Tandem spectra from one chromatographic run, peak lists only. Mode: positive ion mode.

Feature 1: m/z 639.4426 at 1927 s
95.0809; 32
97.0961; 34
111.1156; 36
117.0902; 34
133.0849; 100
265.1626; 26
283.2619; 23
309.1898; 28
311.2912; 32
339.3237; 45
340.3280; 22
353.2146; 30
383.3503; 40
441.2667; 23
627.9447; 23
628.4432; 31
636.4413; 24
636.9562; 29

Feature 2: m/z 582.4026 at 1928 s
117.0850; 16
133.0833; 100
265.1604; 15
283.2599; 12
309.1818; 39
313.3102; 61
314.3086; 19
327.1938; 23
333.1877; 22
353.2194; 39
357.3358; 36
358.3347; 12
371.2244; 16
377.2072; 21
441.2653; 22
463.3996; 13
547.3465; 18
580.5090; 15

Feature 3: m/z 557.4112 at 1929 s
117.0880; 34
133.0858; 100
265.1610; 42
269.2786; 16
309.1873; 57
313.3073; 62
314.3059; 16
327.2036; 26
353.2129; 30
357.3361; 57
371.2262; 15
397.2445; 33
428.2539; 23
441.2666; 17
485.2975; 15
503.3066; 17
547.3272; 39
554.5568; 16

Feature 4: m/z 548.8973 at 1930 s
97.0570; 17
98.0471; 17
143.0535; 19
270.1115; 22
283.1529; 21
291.2287; 16
296.3249; 26
297.3281; 27
298.3456; 100
403.2290; 15
415.2365; 16
448.3800; 16
462.3809; 15
468.3159; 16
514.3760; 26
546.4522; 16
546.5740; 23
547.2597; 16

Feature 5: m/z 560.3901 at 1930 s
89.0541; 14
117.0937; 14
133.0835; 100
265.1597; 22
283.1739; 14
309.1873; 31
310.1919; 13
313.3134; 32
327.1952; 21
333.1873; 15
353.2233; 26
357.3307; 44
358.3390; 15
371.2243; 15
397.2472; 16
428.2571; 21
503.3066; 18
547.3251; 25

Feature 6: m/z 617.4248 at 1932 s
95.0812; 41
97.0980; 26
109.1005; 25
111.1168; 52
117.0887; 32
133.0866; 100
265.1610; 42
295.3012; 27
309.1876; 39
311.2910; 26
339.3242; 69
340.3233; 31
353.2169; 42
383.3541; 63
384.3496; 28
397.2433; 43
480.7948; 30
606.4352; 30

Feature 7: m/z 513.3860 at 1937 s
89.0552; 17
117.0913; 17
133.0872; 100
283.1782; 19
309.1844; 53
313.3108; 81
327.1966; 29
353.2194; 27
357.3347; 51
384.2391; 16
397.2401; 36
415.2576; 19
459.2722; 39
471.1019; 25
473.0978; 16
485.2873; 18
503.2955; 50
504.3115; 20

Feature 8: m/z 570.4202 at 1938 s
95.0813; 38
111.1178; 40
117.0883; 23
133.0837; 100
283.1740; 24
309.1935; 32
327.2029; 24
339.3266; 29
353.2166; 35
371.2278; 48
383.3445; 26
397.2384; 24
415.2507; 23
428.2632; 22
459.2883; 24
485.2917; 28
547.3302; 42
564.3705; 21

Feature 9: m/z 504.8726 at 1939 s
105.0304; 31
106.0628; 27
121.0925; 23
144.0725; 26
270.2821; 23
279.2022; 31
289.0625; 29
309.1328; 29
365.1055; 25
367.0537; 28
369.3486; 24
376.2882; 29
433.2505; 31
450.3151; 23
488.3431; 27
502.4344; 100
502.9230; 25
503.3243; 46

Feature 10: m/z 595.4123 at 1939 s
95.0850; 33
97.0952; 47
109.0945; 38
111.1114; 25
133.0821; 100
283.1842; 21
297.2788; 47
309.2000; 27
327.2072; 33
339.3222; 51
340.3224; 33
353.2140; 36
371.2215; 19
393.2110; 19
397.2411; 44
409.2638; 56
579.4700; 34
591.3580; 34

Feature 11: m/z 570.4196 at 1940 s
95.0831; 36
97.0971; 42
109.0986; 38
111.1155; 34
117.0882; 21
133.0852; 100
265.1608; 26
309.1869; 45
327.2084; 25
339.3205; 48
353.2155; 28
371.2271; 37
383.3471; 44
397.2412; 27
428.2586; 34
441.2623; 23
503.2994; 23
547.3242; 32

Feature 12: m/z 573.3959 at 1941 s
95.0796; 38
97.1001; 21
109.1037; 38
111.1133; 47
117.0909; 24
133.0850; 100
265.1604; 30
309.1905; 36
339.3235; 47
349.1805; 21
353.2157; 27
371.2213; 42
383.3442; 55
425.3168; 25
428.2661; 31
441.2789; 25
459.2755; 27
547.3315; 44

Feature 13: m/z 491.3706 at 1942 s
111.0894; 33
117.0881; 45
133.0867; 72
265.1678; 31
283.1728; 42
309.1940; 78
311.2029; 30
313.2979; 56
353.2182; 43
371.2315; 36
397.2297; 32
415.2596; 52
435.2213; 33
454.3719; 36
459.2858; 100
481.2693; 32
489.2269; 40
489.3258; 42

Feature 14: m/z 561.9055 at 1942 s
272.1636; 20
277.0977; 16
291.2690; 15
299.2435; 23
307.2545; 22
309.2800; 100
312.2979; 15
314.3314; 17
325.1635; 16
345.1211; 19
353.2126; 16
362.2127; 18
367.3224; 22
433.3914; 32
448.3246; 15
501.3176; 18
519.4954; 26
559.5408; 24

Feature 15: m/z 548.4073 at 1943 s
95.0788; 24
97.0977; 40
109.1016; 22
111.1196; 34
133.0876; 100
277.2893; 19
283.1709; 21
298.3480; 19
309.1890; 45
339.3232; 39
353.2166; 54
371.2200; 18
383.3463; 33
397.2407; 51
415.2427; 18
459.2710; 28
485.2861; 17
503.3036; 28

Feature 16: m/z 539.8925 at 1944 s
283.2662; 5
284.3154; 4
299.3432; 7
327.2085; 4
536.6068; 11
537.6132; 100

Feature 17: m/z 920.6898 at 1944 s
117.0910; 26
135.0958; 36
281.0575; 34
283.3056; 35
310.1805; 24
342.7675; 28
355.0764; 76
371.1024; 89
387.9626; 26
442.3195; 28
486.3055; 28
515.0707; 24
534.1688; 29
565.5040; 39
755.5800; 24
905.6469; 100
906.6530; 42
917.9669; 32

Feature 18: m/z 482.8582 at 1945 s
96.0793; 22
101.0559; 27
107.0873; 56
137.0904; 29
254.0858; 29
283.1727; 100
284.1802; 22
316.2096; 21
333.3055; 23
391.2497; 23
393.3297; 24
394.2816; 23
439.1368; 45
442.1204; 23
443.1240; 25
459.2639; 28
467.3772; 25
480.5148; 37

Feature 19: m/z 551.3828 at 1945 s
95.0811; 50
97.0930; 54
111.1188; 53
133.0870; 100
265.1608; 46
283.1704; 52
297.2778; 57
298.3265; 66
305.1470; 38
309.1819; 93
339.3239; 62
354.2230; 74
397.2487; 63
459.2727; 73
525.2820; 40
547.3404; 67
548.5893; 61
549.6133; 41

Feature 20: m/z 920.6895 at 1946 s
97.1032; 14
133.0893; 30
137.1263; 17
278.1131; 15
313.3322; 17
349.2488; 15
359.3201; 16
380.8078; 17
429.0800; 16
445.1212; 15
464.4191; 14
470.8307; 19
532.3225; 15
877.1557; 15
904.6642; 22
905.6649; 100
906.6396; 22
920.6814; 24

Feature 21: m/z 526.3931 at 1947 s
97.0985; 18
109.1011; 16
133.0830; 47
283.1714; 39
309.1996; 22
315.2830; 15
327.1960; 61
328.2110; 15
353.2153; 23
371.2170; 18
397.2420; 16
415.2505; 20
459.2743; 26
503.3025; 35
507.4270; 26
509.4055; 14
523.5958; 100
524.5889; 53

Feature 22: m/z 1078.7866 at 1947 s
115.0749; 2
117.0879; 4
131.0607; 2
133.0876; 8
177.1099; 2
271.2177; 2
284.0569; 2
297.0803; 3
359.0182; 2
373.0928; 4
664.6277; 3
692.4757; 2
797.5889; 2
868.7952; 2
916.5871; 2
1062.6674; 2
1077.2758; 2
1078.7778; 100

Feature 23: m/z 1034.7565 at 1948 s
111.1286; 3
133.0831; 9
328.1830; 7
329.1828; 3
342.2077; 3
351.2657; 13
369.2764; 11
371.3300; 3
413.2674; 3
441.2718; 9
447.3143; 3
464.3500; 4
482.3535; 8
526.3593; 3
560.4043; 3
595.4310; 5
685.4486; 4
1034.7526; 100

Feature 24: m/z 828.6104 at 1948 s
111.1169; 50
117.0811; 51
303.2124; 49
309.2782; 90
311.2547; 48
335.7707; 60
342.7674; 68
389.8032; 49
394.2941; 60
400.3648; 48
404.3033; 59
434.3632; 58
481.3197; 48
607.4295; 54
625.4008; 54
714.4974; 56
765.7778; 100
811.5593; 70

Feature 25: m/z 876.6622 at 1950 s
101.0515; 12
118.1251; 9
133.0857; 17
280.1783; 11
298.2909; 9
310.1877; 10
311.1979; 10
314.2972; 18
357.9448; 9
426.4321; 9
471.0989; 100
472.0940; 19
473.1003; 12
745.2123; 10
860.6388; 72
861.6327; 45
862.5992; 9
876.6509; 33

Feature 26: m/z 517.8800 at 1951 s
93.0657; 26
109.0962; 27
143.0723; 26
270.0706; 48
288.0832; 65
307.2611; 27
309.2810; 100
326.2465; 36
336.2717; 25
344.0589; 24
348.0901; 24
350.2000; 24
386.1064; 27
406.2737; 24
427.3723; 24
438.5357; 32
475.4309; 26
515.2497; 26

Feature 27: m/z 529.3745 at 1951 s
89.0491; 20
95.0772; 28
97.0983; 100
133.0844; 90
283.1703; 37
285.1632; 27
327.2013; 59
347.3278; 21
371.2134; 48
384.7270; 21
393.2124; 56
395.7191; 24
446.3782; 20
503.3147; 33
509.4019; 21
526.4617; 39
527.4039; 29
527.4971; 35

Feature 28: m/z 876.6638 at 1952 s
101.0633; 14
117.0809; 19
133.0998; 14
283.1822; 12
287.2561; 12
311.1960; 14
313.3004; 19
314.3176; 17
341.3400; 16
389.3074; 11
471.1001; 51
500.8514; 11
636.3898; 23
762.0104; 14
860.6346; 100
861.6411; 98
862.6545; 33
876.6577; 37

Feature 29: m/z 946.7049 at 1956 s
97.1064; 58
109.0947; 96
111.1126; 52
115.0751; 38
117.0814; 47
131.0636; 53
133.0840; 57
139.1037; 49
284.1838; 37
433.2907; 49
553.2155; 44
617.3807; 45
741.5364; 37
779.1576; 38
780.1649; 38
845.4915; 36
931.6849; 53
946.7110; 100

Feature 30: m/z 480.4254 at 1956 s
116.0785; 23
133.0830; 42
271.2642; 38
283.1942; 54
285.2722; 30
308.0415; 21
312.2675; 18
315.2800; 18
329.2918; 20
330.3226; 26
427.3615; 19
439.1316; 100
441.1133; 33
441.3157; 21
459.2736; 34
464.4093; 20
478.2988; 29
478.4287; 53

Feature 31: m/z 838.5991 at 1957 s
117.0904; 76
280.2003; 52
292.2122; 72
299.7341; 100
300.7208; 50
350.2575; 52
387.2992; 65
429.0918; 37
445.0255; 47
451.4104; 34
468.8224; 65
482.3332; 36
500.3342; 42
659.3912; 39
753.4415; 39
794.4913; 47
809.4760; 36
832.1207; 46

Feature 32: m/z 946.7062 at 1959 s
109.0994; 34
111.1167; 44
118.0928; 78
133.0743; 41
177.1088; 44
291.1992; 31
315.2372; 54
397.2308; 27
412.6698; 36
487.3119; 50
543.2678; 36
578.3555; 27
795.8300; 33
870.5111; 47
879.7947; 36
930.6777; 50
931.6869; 100
931.9072; 27

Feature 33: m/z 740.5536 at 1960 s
117.0840; 2
171.1233; 2
268.1671; 2
283.2531; 3
303.2126; 3
309.2761; 4
341.3398; 3
342.3421; 2
357.7634; 2
411.3582; 4
413.3723; 2
441.3421; 3
723.5185; 5
725.5472; 2
727.5634; 5
737.5211; 4
738.5225; 7
740.5497; 100

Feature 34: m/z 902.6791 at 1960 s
97.1162; 39
133.0992; 28
134.0822; 33
269.7040; 35
283.1651; 24
310.1823; 23
313.1606; 31
327.2010; 38
345.2474; 28
397.2206; 24
486.2721; 55
809.5581; 24
857.5606; 23
879.1429; 24
886.6472; 75
887.6554; 100
888.6624; 28
890.5976; 26

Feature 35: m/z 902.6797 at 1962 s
95.0794; 32
133.0860; 24
264.7257; 45
289.2224; 20
343.7729; 27
355.0525; 24
399.3977; 32
438.2276; 22
465.3374; 20
491.3332; 25
501.3311; 25
710.5726; 23
843.6184; 21
886.6688; 86
886.8857; 29
887.6495; 100
888.6453; 26
902.6695; 21

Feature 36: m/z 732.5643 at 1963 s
117.0885; 5
256.1801; 3
283.2899; 3
296.1736; 5
311.3192; 4
327.1890; 4
327.2966; 3
330.2417; 3
407.2980; 4
408.2876; 3
425.3410; 4
603.4130; 14
604.3793; 5
715.5191; 25
716.5463; 10
729.5871; 6
730.5206; 6
732.5583; 100

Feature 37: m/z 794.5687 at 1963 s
101.0566; 9
115.0674; 6
117.0869; 9
270.2895; 8
315.2929; 8
326.7614; 4
342.7782; 6
365.3046; 5
373.2407; 5
515.4653; 5
550.3073; 5
641.3235; 4
669.5787; 5
688.4743; 4
690.9194; 7
723.8822; 5
778.6504; 4
794.5692; 100

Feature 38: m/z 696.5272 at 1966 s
171.1365; 3
309.2802; 5
313.3083; 6
342.3462; 3
357.3410; 8
459.2764; 4
639.5022; 5
683.5245; 64
684.5173; 6
694.5746; 18
696.5208; 100

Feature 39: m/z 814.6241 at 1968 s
131.0693; 3
133.0876; 5
177.1159; 4
265.1686; 5
309.1888; 4
339.3222; 8
353.2165; 3
383.3459; 4
441.3249; 2
503.2999; 3
515.4166; 3
725.4633; 3
769.4335; 3
797.6013; 17
798.5971; 33
799.5917; 15
800.6113; 3
814.6216; 100

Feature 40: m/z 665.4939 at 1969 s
117.0879; 37
269.7063; 17
270.7029; 28
283.2949; 23
291.2101; 23
298.7309; 17
311.2862; 38
341.3367; 100
342.3424; 42
347.2476; 15
349.2538; 30
399.3852; 13
407.2978; 41
621.4156; 15
649.5666; 16
650.5641; 16
662.4984; 35
663.5056; 47

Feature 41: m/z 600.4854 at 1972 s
91.0475; 8
101.0635; 7
284.1683; 9
297.2610; 8
307.2452; 7
311.2918; 28
312.2913; 8
333.1523; 8
359.2032; 43
415.2524; 18
471.1249; 9
471.3233; 100
472.3368; 32
515.2156; 7
554.2143; 8
583.4515; 25
584.4619; 12
598.5005; 7

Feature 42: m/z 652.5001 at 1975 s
309.2799; 9
313.3115; 20
327.1966; 5
357.3328; 13
371.2375; 5
415.2517; 19
639.5021; 100
652.4999; 28

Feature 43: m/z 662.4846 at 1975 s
261.1951; 2
270.2101; 2
283.2832; 3
291.2233; 5
309.2121; 3
320.2469; 3
341.3476; 5
375.1924; 2
393.2732; 2
407.2974; 2
411.2860; 2
456.3788; 2
540.4000; 3
625.4125; 2
642.5158; 3
660.4607; 5
660.7377; 3
662.4866; 100

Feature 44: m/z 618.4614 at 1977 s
105.0610; 2
133.0848; 2
292.2175; 1
311.2888; 3
317.2300; 1
320.2456; 1
375.7199; 1
598.4767; 2
615.4869; 2
616.0815; 1
616.4131; 4
616.5246; 2
616.8265; 1
618.4607; 100

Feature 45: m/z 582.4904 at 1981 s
92.0620; 24
133.0950; 18
257.2498; 19
271.2399; 22
283.2506; 30
285.2615; 17
292.2256; 26
302.2708; 19
315.2922; 100
371.2251; 68
372.2362; 18
373.3467; 18
380.2336; 19
381.2710; 22
463.5299; 25
565.4661; 56
567.4092; 18
580.5320; 17

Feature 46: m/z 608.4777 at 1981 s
89.0600; 6
269.2689; 4
281.0463; 5
303.2176; 8
309.2778; 22
313.3069; 10
327.0809; 4
327.1918; 11
355.0552; 8
357.3334; 18
371.2233; 26
375.3526; 5
383.1347; 7
507.4178; 5
551.4462; 7
591.4600; 8
595.4713; 100
605.4214; 10

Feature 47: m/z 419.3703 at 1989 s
106.0805; 88
109.1031; 75
130.1540; 78
259.2243; 98
278.2093; 69
296.2337; 82
311.1485; 75
313.1357; 75
329.2964; 53
332.1978; 73
339.2395; 88
345.2101; 53
347.3575; 53
365.2018; 61
365.3318; 100
399.2527; 63
400.2240; 69
404.3115; 67

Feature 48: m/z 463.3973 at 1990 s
105.0642; 29
119.0783; 33
133.0850; 28
175.0537; 33
253.1767; 32
266.1976; 21
277.2846; 21
283.2584; 100
284.2705; 37
292.1778; 24
379.2365; 26
420.5081; 29
423.2849; 24
445.1199; 18
445.4191; 27
448.2036; 20
452.3575; 22
461.4119; 60

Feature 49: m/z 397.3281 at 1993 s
102.1186; 1
105.0660; 2
123.0789; 2
232.1927; 1
255.2002; 1
290.0166; 1
299.1559; 1
322.2218; 1
363.1435; 2
379.2819; 1
395.1592; 1
395.3001; 1
397.3266; 100

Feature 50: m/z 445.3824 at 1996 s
47.9962; 6
109.0971; 20
261.1356; 21
298.2114; 15
312.3047; 9
325.1350; 23
347.3093; 18
350.1913; 9
385.3498; 43
400.2189; 17
404.3989; 13
416.3381; 18
427.3047; 21
432.3873; 25
440.7200; 6
443.1541; 8
443.3273; 100

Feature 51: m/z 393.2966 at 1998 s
116.0800; 6
121.0271; 7
196.1926; 3
281.1806; 11
319.1866; 5
326.7147; 2
364.2914; 5
373.1651; 7
391.2186; 7
393.2930; 100

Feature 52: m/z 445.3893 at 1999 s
97.0058; 21
102.1208; 18
107.0842; 20
247.8351; 10
276.0958; 24
288.2480; 8
321.2495; 20
348.2631; 20
371.1749; 21
376.3152; 9
387.3082; 28
400.2115; 17
425.0714; 12
429.3608; 10
441.2747; 8
442.3459; 31
443.3182; 100
443.4449; 24

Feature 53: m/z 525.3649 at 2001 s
270.3111; 8
283.1718; 12
284.2282; 6
286.1605; 6
299.3372; 6
313.3110; 6
327.2034; 27
328.2207; 8
377.0355; 6
386.3758; 7
453.3427; 8
455.8900; 9
507.4240; 17
508.4181; 11
509.4097; 7
522.5892; 100
523.3210; 11
523.5982; 68

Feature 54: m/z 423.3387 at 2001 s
128.0711; 50
133.1028; 35
212.2436; 13
301.2613; 29
309.3073; 33
331.1374; 13
371.3291; 24
376.1259; 33
398.8075; 49
404.1663; 45
408.1396; 15
421.1532; 100
421.3594; 83
421.7009; 23

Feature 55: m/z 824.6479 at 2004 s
101.0716; 54
117.0890; 43
133.0810; 46
255.2233; 100
256.2331; 40
266.2085; 48
271.1185; 42
323.2339; 43
324.2367; 44
327.7497; 43
341.2492; 54
360.2859; 48
370.8040; 58
371.7667; 62
382.2437; 46
387.2911; 44
424.3327; 45
808.5984; 51

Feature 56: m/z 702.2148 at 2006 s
281.0473; 17
285.0050; 23
286.0116; 11
299.0619; 30
355.0694; 32
356.0687; 20
357.0664; 10
359.0237; 17
371.0970; 100
372.1062; 24
373.0997; 26
429.0815; 33
430.0837; 15
431.0882; 16
445.1194; 39
446.1158; 21
683.5195; 13
700.5646; 28

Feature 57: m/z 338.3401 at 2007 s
95.0781; 6
117.1275; 6
165.1426; 2
244.1799; 6
256.2497; 4
283.0669; 4
289.0419; 4
291.1748; 5
318.2237; 3
330.7958; 1
336.2295; 4
336.6584; 2
338.3405; 100

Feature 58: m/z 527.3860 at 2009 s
102.1260; 1
119.0436; 1
130.1519; 2
185.1582; 1
267.1779; 1
293.2030; 1
313.2933; 1
316.1676; 1
327.1924; 6
327.3134; 2
328.1996; 1
332.2308; 1
346.1844; 1
356.2289; 1
507.4128; 1
525.3817; 3
525.5583; 2
527.3911; 100

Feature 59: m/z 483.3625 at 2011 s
267.1893; 1
272.1451; 1
283.1676; 6
284.1626; 2
297.2861; 2
311.1635; 1
314.1858; 1
324.2883; 1
397.2672; 1
403.8931; 1
405.4041; 1
425.2643; 1
426.3687; 1
440.4091; 1
441.1395; 2
441.2420; 1
481.3452; 24
483.3616; 100

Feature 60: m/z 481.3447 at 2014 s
102.0936; 3
102.1244; 3
132.0989; 3
283.1777; 10
305.3036; 3
311.2861; 12
312.3169; 8
313.2916; 6
328.3210; 3
437.2977; 3
439.1431; 5
440.1050; 3
441.1347; 4
463.3719; 3
465.3831; 3
478.4370; 3
479.4383; 6
481.3470; 100

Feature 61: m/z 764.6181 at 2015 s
95.0787; 5
101.0721; 8
102.1235; 26
111.1076; 5
117.0908; 6
283.2631; 38
284.2556; 13
288.2087; 5
294.7122; 5
323.2339; 4
405.2619; 5
419.2592; 7
447.2864; 5
506.3305; 5
521.3058; 5
749.4757; 5
762.5508; 9
764.6141; 100

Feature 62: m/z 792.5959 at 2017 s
130.1562; 100
131.1577; 28
283.2951; 6
297.2747; 8
328.3050; 7
338.1860; 9
378.7797; 7
411.8495; 7
481.4794; 7
493.3793; 8
497.2143; 7
546.2365; 8
559.2501; 8
651.2895; 9
663.4503; 7
664.4418; 6
737.7225; 8
747.5894; 8

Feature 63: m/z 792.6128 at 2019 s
97.0588; 4
101.0763; 6
130.1552; 100
131.1575; 13
276.1595; 5
283.2925; 4
298.7551; 5
321.2460; 6
367.2233; 5
418.4417; 4
488.2946; 4
605.5424; 7
777.4548; 4

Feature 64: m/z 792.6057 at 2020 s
130.1558; 100
131.1602; 13
283.3181; 6
341.3370; 5

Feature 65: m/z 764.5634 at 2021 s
101.0680; 43
102.1230; 100
103.1236; 15
258.1782; 4
283.2629; 16
284.2581; 18
291.2284; 5
315.7403; 4
349.7799; 4
361.2881; 5
477.2916; 6
495.2328; 4
762.5375; 8

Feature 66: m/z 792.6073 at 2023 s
130.1581; 100
131.1601; 12

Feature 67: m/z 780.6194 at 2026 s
91.0481; 7
120.0743; 4
255.2282; 26
268.2064; 4
291.2108; 5
299.2838; 5
309.2778; 3
352.7575; 5
367.3585; 6
374.2499; 4
496.0446; 4
497.2842; 10
608.3983; 6
617.3809; 4
663.4523; 8
664.4485; 5
665.6647; 4
780.6139; 100

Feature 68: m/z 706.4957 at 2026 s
327.0890; 4
383.1425; 24
384.1402; 4
439.2007; 35
440.2050; 13
495.2654; 41
496.2625; 10
607.3876; 23
608.3831; 6
663.4501; 100
664.4504; 62
665.4655; 10
706.5040; 7

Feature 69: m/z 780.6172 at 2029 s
117.0836; 3
255.2256; 26
256.2279; 6
290.2102; 4
298.7446; 5
350.7500; 5
383.1349; 3
401.2467; 4
437.3615; 3
439.1985; 5
453.3005; 3
495.2452; 3
516.3337; 5
586.8419; 4
664.4423; 7
665.4676; 5
776.2996; 3
780.6141; 100

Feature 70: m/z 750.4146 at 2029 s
663.4360; 5
693.3508; 17
694.3405; 11
695.3395; 15
696.3319; 5
709.3811; 100
710.3867; 43
711.3755; 61
712.3855; 16
734.3798; 9
737.3610; 5

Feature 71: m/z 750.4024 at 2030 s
341.3247; 5
631.4048; 5
653.3085; 4
693.3464; 17
694.3571; 9
695.3415; 14
696.3438; 5
709.3774; 100
710.3768; 65
711.3818; 61
712.3806; 22
734.3695; 11
748.4968; 6
750.4010; 36

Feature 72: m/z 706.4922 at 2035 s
327.0758; 5
383.1391; 17
384.1451; 5
439.1986; 35
440.2083; 7
495.2634; 22
496.2613; 10
607.3885; 16
608.3907; 7
663.4503; 100
664.4527; 55
665.4561; 11

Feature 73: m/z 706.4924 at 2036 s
327.0739; 6
383.1406; 27
384.1378; 7
439.1997; 46
440.2003; 15
495.2636; 37
496.2664; 15
607.3831; 26
608.3857; 7
663.4536; 100
664.4548; 43
665.4584; 11

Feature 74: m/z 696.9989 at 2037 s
117.0858; 98
267.0960; 49
270.6998; 65
272.2223; 56
281.1858; 65
291.2028; 100
311.2916; 68
313.3114; 63
320.2469; 67
328.2019; 52
349.2831; 81
387.2432; 100
407.3055; 70
424.4041; 58
484.4406; 53
603.3762; 54
680.4702; 49
694.4695; 72

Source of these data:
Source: Bacillus
Instrument: micrOTOF-Q II
Sample: insecticidal activity class: C; material: bacterial culture extract; medium: A1 liquid medium; setting: marine, Antarctica; extract: ethyl acetate; method: C18 reverse phase, ESI positive, micrOTOF-Q II
Title: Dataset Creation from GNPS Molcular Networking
